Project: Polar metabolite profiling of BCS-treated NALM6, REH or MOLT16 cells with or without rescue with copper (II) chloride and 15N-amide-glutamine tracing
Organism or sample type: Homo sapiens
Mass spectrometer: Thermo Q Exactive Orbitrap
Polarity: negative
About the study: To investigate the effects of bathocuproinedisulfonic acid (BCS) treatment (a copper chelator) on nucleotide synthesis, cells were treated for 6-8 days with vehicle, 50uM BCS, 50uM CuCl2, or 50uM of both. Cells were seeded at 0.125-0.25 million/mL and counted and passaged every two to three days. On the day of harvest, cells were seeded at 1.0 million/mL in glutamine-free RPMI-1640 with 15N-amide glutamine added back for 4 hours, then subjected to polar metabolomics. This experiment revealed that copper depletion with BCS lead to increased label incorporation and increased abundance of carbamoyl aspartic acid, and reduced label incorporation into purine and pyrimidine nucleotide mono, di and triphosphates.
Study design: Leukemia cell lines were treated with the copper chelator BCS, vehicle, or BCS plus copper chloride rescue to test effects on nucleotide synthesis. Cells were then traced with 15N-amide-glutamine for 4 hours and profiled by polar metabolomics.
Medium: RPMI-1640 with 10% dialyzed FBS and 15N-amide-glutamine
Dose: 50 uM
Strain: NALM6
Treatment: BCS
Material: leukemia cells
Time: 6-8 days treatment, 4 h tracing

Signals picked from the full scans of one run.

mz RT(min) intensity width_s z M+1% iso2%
238.979 7.89 1.2e5 3 - - -
391.069 7.89 1.2e5 4 - - -
549.988 7.89 1.2e5 11 - - -
460.901 7.89 1.2e5 4 - - -
360.039 7.89 1.2e5 4 - - -
96.978 7.92 2.0e5 39 - - -
199.171 7.92 1.8e5 84 - - -
790.938 7.94 1.9e6 6 - - -
229.987 7.94 1.2e6 3 - - -
80.965 7.94 1.2e6 43 - - -
131.019 7.94 6.4e5 6 - - -
155.002 7.94 6.0e5 9 - - -
168.014 7.94 5.6e5 67 - - -
189.053 7.94 3.4e5 40 - - -
165.021 7.94 3.1e5 65 - - -
91.022 7.94 3.1e5 59 - - -
587.996 7.94 2.7e5 6 - - -
273.977 7.94 2.7e5 3 - - -
303.975 7.94 2.7e5 4 - - -
625.950 7.94 2.6e5 3 - - -
275.980 7.94 2.4e5 4 - - -
131.036 7.94 1.9e5 36 - - -
164.058 7.94 1.8e5 18 - - -
277.944 7.94 1.5e5 6 - - -
426.071 7.94 1.4e5 8 - - -
308.991 7.94 1.3e5 6 - - -
379.007 7.94 1.3e5 7 - - -
251.998 7.94 1.2e5 13 - - -
403.061 7.97 1.1e6 21 - - -
381.079 7.97 4.6e5 21 1 21 -
98.025 7.97 3.3e5 77 - - -
81.046 7.97 2.9e5 59 - - -
129.032 7.97 2.5e5 90 - - -
357.095 7.97 1.3e5 14 - - -
364.069 7.97 1.3e5 12 1 38 -
360.072 7.99 1.5e5 10 1 39 -
191.040 7.99 1.2e6 34 - - -
130.024 7.99 3.9e5 6 - - -
199.992 7.99 1.5e5 7 - - -
334.058 7.99 1.5e5 12 - - -
